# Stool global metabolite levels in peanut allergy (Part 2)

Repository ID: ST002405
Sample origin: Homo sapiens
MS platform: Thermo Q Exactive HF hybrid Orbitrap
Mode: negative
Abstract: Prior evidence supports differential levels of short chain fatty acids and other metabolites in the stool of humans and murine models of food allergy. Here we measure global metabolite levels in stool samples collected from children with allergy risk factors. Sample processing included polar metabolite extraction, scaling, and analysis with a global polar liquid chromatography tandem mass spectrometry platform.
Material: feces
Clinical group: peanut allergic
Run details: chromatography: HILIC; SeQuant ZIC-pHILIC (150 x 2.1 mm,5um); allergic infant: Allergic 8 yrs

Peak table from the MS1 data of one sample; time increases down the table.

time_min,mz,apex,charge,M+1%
0.13,152.0710,4.4e4,-,-
0.15,98.0238,2.7e5,-,-
0.15,199.1698,1.9e5,1,13
0.15,281.2485,1.8e5,-,-
0.15,171.1384,1.6e5,-,-
0.15,164.0711,1.5e5,1,11
0.15,129.0912,9.0e4,-,-
0.15,128.0711,9.0e4,-,-
0.15,178.0867,7.3e4,-,-
0.15,127.0758,6.8e4,-,-
0.15,150.0554,6.4e4,-,-
0.15,199.0758,5.9e4,-,-
0.15,149.0601,5.3e4,-,-
0.17,215.0094,1.2e5,1,7
0.17,74.0237,9.1e4,-,-
0.20,89.0086,2.4e5,-,-
0.20,117.0549,7.8e4,-,-
0.20,84.9897,6.8e4,-,-
0.23,86.0237,4.8e4,-,-
0.26,128.0347,5.5e4,-,-
0.28,102.0551,1.9e5,-,-
0.32,124.0397,8.0e4,-,-
0.34,162.9596,1.3e5,-,-
0.36,93.0003,4.5e4,-,-
0.39,109.0398,7.9e4,-,-
0.39,107.0353,6.0e4,-,-
0.41,135.0444,5.7e4,-,-
0.41,103.9980,5.4e4,-,-
0.45,234.1689,1.2e5,-,-
0.45,174.9854,5.3e4,-,-
0.49,89.0385,7.3e4,-,-
0.49,114.9355,4.5e4,-,-
0.53,135.0445,4.3e4,-,-
0.58,89.0081,6.3e4,-,-
0.58,102.0551,5.4e4,-,-
0.58,115.0392,4.8e4,-,-
0.69,116.9277,5.1e4,-,-
0.71,89.0384,5.1e4,-,-
0.88,91.0389,6.3e4,-,-
0.90,80.0107,6.0e4,-,-
0.93,114.9354,4.4e4,-,-
0.97,89.0084,4.6e4,-,-
1.01,115.0392,4.4e4,-,-
1.04,89.0387,4.5e4,-,-
1.04,93.0178,4.4e4,-,-
1.06,109.0398,5.0e4,-,-
1.12,116.0708,1.7e5,-,-
1.17,116.9277,4.4e4,-,-
1.28,89.0384,4.4e4,-,-
1.35,169.0977,5.0e4,1,6
1.35,89.0080,4.4e4,-,-
1.46,80.0107,7.3e4,-,-
1.48,114.9354,5.2e4,-,-
1.50,166.9568,3.0e5,-,-
1.60,109.0399,4.9e4,-,-
1.60,93.0003,4.9e4,-,-
1.62,103.9980,7.2e4,-,-
1.82,93.0178,4.8e4,-,-
1.95,101.0234,5.9e4,-,-
1.95,129.0549,5.0e4,-,-
1.97,114.9354,5.5e4,-,-
2.06,91.0389,5.8e4,-,-
2.06,95.9791,4.5e4,-,-
2.08,122.9667,2.8e5,-,-
2.08,400.8677,1.0e5,-,-
2.10,184.9675,1.5e5,-,-
2.35,228.9316,2.8e5,-,-
2.35,162.9595,1.6e5,-,-
2.35,334.8961,1.0e5,-,-
2.35,90.9703,7.5e4,-,-
2.35,272.9217,7.0e4,-,-
2.41,294.9035,1.5e5,-,-
2.41,74.9897,7.1e4,-,-
2.48,92.0206,8.5e4,-,-
2.48,172.9573,4.7e4,-,-
2.66,588.4670,2.2e5,1,36
2.66,80.0107,8.7e4,-,-
2.68,479.3200,1.1e5,1,35
2.68,574.4511,1.0e5,1,29
2.68,616.4614,8.0e4,1,44
2.68,630.4771,6.1e4,1,42
2.68,602.4465,5.6e4,-,-
2.68,571.4734,4.7e4,1,34
2.70,439.3791,2.5e5,1,29
2.70,453.3952,2.0e5,1,32
2.70,254.2251,1.6e5,2,46
2.70,493.3358,1.5e5,1,38
2.70,557.4576,1.2e5,1,45
2.70,367.3582,9.6e4,-,-
2.70,467.3206,9.6e4,1,49
2.70,294.1301,9.2e4,-,-
2.70,527.3049,7.0e4,1,35
2.70,279.7349,7.0e4,-,-
2.70,639.4952,6.0e4,-,-
2.70,101.0235,5.4e4,-,-
2.70,451.3790,5.0e4,-,-
2.70,353.3424,4.4e4,-,-
2.73,481.2992,2.2e5,1,28
2.73,397.3320,1.8e5,1,34
2.73,423.3483,1.8e5,-,-
2.73,411.3479,1.7e5,1,38
2.73,381.3376,1.4e5,1,22
2.73,287.2305,1.3e5,2,31
2.73,365.3425,1.1e5,-,-
2.73,383.3529,9.8e4,-,-
2.73,123.9013,5.4e4,-,-
2.73,509.4570,5.0e4,-,-
2.73,296.2359,4.8e4,-,-
2.73,437.3639,4.6e4,-,-
2.73,237.1242,4.3e4,-,-
2.77,355.3217,1.7e5,1,23
2.77,288.1219,1.7e5,-,-
2.77,283.1803,1.5e5,-,-
2.77,337.3108,1.4e5,1,22
2.77,286.2224,1.3e5,2,38
2.77,326.6841,5.0e4,-,-
2.79,521.2937,2.9e5,-,-
2.79,339.3267,2.7e5,-,-
2.79,241.1173,2.4e5,2,39
2.79,507.3146,1.4e5,1,31
2.79,505.2994,1.4e5,1,21
2.79,300.1399,1.3e5,2,45
2.79,327.2902,1.1e5,-,-
2.79,283.1374,1.1e5,-,-
2.79,317.1426,1.0e5,-,-
2.79,321.1737,8.7e4,-,-
2.79,329.2696,7.4e4,-,-
2.79,493.2940,6.9e4,-,-
2.79,603.2660,5.6e4,-,-
2.79,295.2640,5.0e4,-,-
2.79,387.1846,4.7e4,-,-
2.82,281.3330,1.8e5,-,-
2.82,248.1252,1.7e5,-,-
2.82,537.3253,1.4e5,-,-
2.82,387.2195,1.2e5,-,-
2.82,331.1216,1.1e5,-,-
2.82,567.2992,1.1e5,-,-
2.82,467.2780,9.6e4,-,-
2.82,330.1332,9.4e4,2,45
2.82,295.1113,9.3e4,-,-
2.82,373.1686,8.7e4,-,-
2.82,625.3407,7.4e4,-,-
2.82,235.1703,7.0e4,-,-
2.82,91.0389,6.0e4,-,-
2.85,267.2330,3.0e5,-,-
2.85,553.3202,2.2e5,1,36
2.85,268.2046,1.8e5,2,42
2.85,323.1242,1.7e5,-,-
2.85,332.1295,1.6e5,-,-
2.85,511.2725,9.7e4,-,-
2.85,541.3201,9.5e4,-,-
2.85,219.1676,8.8e4,-,-
2.85,323.1687,7.9e4,-,-
2.87,277.2173,3.1e5,-,-
2.87,244.1755,2.7e5,-,-
2.87,537.2892,2.5e5,1,28
2.87,515.3045,2.3e5,1,32
2.87,321.2433,2.2e5,-,-
2.87,324.1321,2.2e5,-,-
2.87,535.3099,2.2e5,1,27
2.87,427.1795,2.0e5,-,-
2.87,551.3047,1.9e5,-,-
2.87,239.0854,1.8e5,-,-
2.87,331.2040,1.4e5,-,-
2.87,246.0929,1.4e5,-,-
2.87,322.1165,1.4e5,-,-
2.87,121.0287,1.3e5,-,-
2.87,276.1567,1.3e5,-,-
2.87,295.1373,1.3e5,-,-
2.87,499.3095,1.1e5,-,-
2.87,555.3359,1.1e5,-,-
2.87,535.2735,1.1e5,-,-
2.87,522.2972,1.1e5,-,-
2.87,87.0441,9.7e4,-,-
2.87,463.3434,9.6e4,-,-
2.87,383.1891,9.1e4,-,-
2.87,571.3309,8.9e4,-,-
2.87,327.2544,8.0e4,-,-
2.87,241.1492,7.8e4,-,-
2.87,462.3313,7.7e4,-,-
2.87,419.2464,7.4e4,-,-
2.87,290.2176,6.7e4,-,-
2.87,475.3431,6.0e4,-,-
2.91,247.1355,3.2e5,2,34
2.91,315.1088,2.8e5,2,35
2.91,323.2224,2.7e5,-,-
2.91,218.1596,2.5e5,-,-
2.91,310.1247,2.4e5,-,-
2.91,166.0538,2.3e5,-,-
2.91,337.2387,2.2e5,-,-
2.91,293.2124,2.2e5,-,-
2.91,397.2051,2.1e5,-,-
2.91,399.2209,2.0e5,-,-
2.91,385.2051,1.7e5,-,-
2.91,277.1455,1.7e5,-,-
2.91,355.2637,1.7e5,-,-
2.91,255.1970,1.6e5,-,-
2.91,239.6217,1.6e5,-,-
2.91,391.1794,1.6e5,-,-
2.91,289.2101,1.6e5,-,-
